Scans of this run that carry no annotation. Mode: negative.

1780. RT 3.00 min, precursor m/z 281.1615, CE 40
peak_list <- data.frame(mz = c(281.2486, 281.3236),
  intensity = c(999, 8))

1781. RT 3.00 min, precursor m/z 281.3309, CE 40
peak_list <- data.frame(mz = c(281.1769, 281.2486, 281.3239, 281.3393),
  intensity = c(6, 999, 6, 5))

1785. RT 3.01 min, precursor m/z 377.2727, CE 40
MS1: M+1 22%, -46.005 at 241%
peak_list <- data.frame(mz = c(140.8891, 220.2751, 269.8462, 281.2482, 301.7806, 307.9456, 373.3700),
  intensity = c(68, 80, 82, 999, 197, 94, 76))

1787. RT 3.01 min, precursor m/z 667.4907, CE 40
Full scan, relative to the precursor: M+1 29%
peak_list <- data.frame(mz = c(59.0127, 165.8737, 209.1082, 281.2485, 301.8016, 363.2506, 483.9927, 585.4900),
  intensity = c(88, 63, 61, 999, 110, 469, 80, 439))

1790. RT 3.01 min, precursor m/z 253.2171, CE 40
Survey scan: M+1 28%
peak_list <- data.frame(mz = c(110.8480, 253.2172),
  intensity = c(15, 999))

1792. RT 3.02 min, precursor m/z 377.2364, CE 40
peak_list <- data.frame(mz = c(58.9497, 72.9923, 281.2482, 301.7898),
  intensity = c(67, 69, 999, 91))

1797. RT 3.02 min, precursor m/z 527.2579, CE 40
peak_list <- data.frame(mz = c(59.0128, 141.0161, 176.9475, 207.1391, 223.9936, 225.7584, 244.7294, 281.2495, 301.7938, 349.3361, 363.2521, 370.0866, 456.4198),
  intensity = c(520, 398, 197, 216, 251, 274, 247, 999, 467, 237, 949, 225, 248))

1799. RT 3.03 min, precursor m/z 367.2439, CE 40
peak_list <- data.frame(mz = c(54.9557, 61.9872, 83.0326, 91.9978, 301.7932),
  intensity = c(228, 999, 232, 277, 543))

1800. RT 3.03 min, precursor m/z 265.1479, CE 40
peak_list <- data.frame(mz = c(96.9589, 130.1170, 151.8345, 232.9276, 265.1477),
  intensity = c(999, 22, 24, 24, 982))

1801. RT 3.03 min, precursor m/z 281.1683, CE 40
peak_list <- data.frame(mz = c(281.2486, 281.3240),
  intensity = c(999, 9))

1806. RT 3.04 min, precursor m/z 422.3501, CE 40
peak_list <- data.frame(mz = c(59.0127, 61.9872, 301.7707, 301.8042),
  intensity = c(999, 318, 341, 375))

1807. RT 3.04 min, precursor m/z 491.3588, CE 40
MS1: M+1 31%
peak_list <- data.frame(mz = c(66.9240, 78.9582, 100.1120, 281.2502, 291.2480, 301.7885, 383.3854),
  intensity = c(480, 859, 499, 999, 539, 732, 536))

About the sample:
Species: Homo sapiens
Instrument: Thermo Q Exactive HF hybrid Orbitrap
Preparation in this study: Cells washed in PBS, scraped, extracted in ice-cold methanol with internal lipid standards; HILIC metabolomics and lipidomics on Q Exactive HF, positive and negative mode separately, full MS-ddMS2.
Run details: strain: A549; treatment: mock infection (DMEM only); time: 4 days; material: A549 cells
Study: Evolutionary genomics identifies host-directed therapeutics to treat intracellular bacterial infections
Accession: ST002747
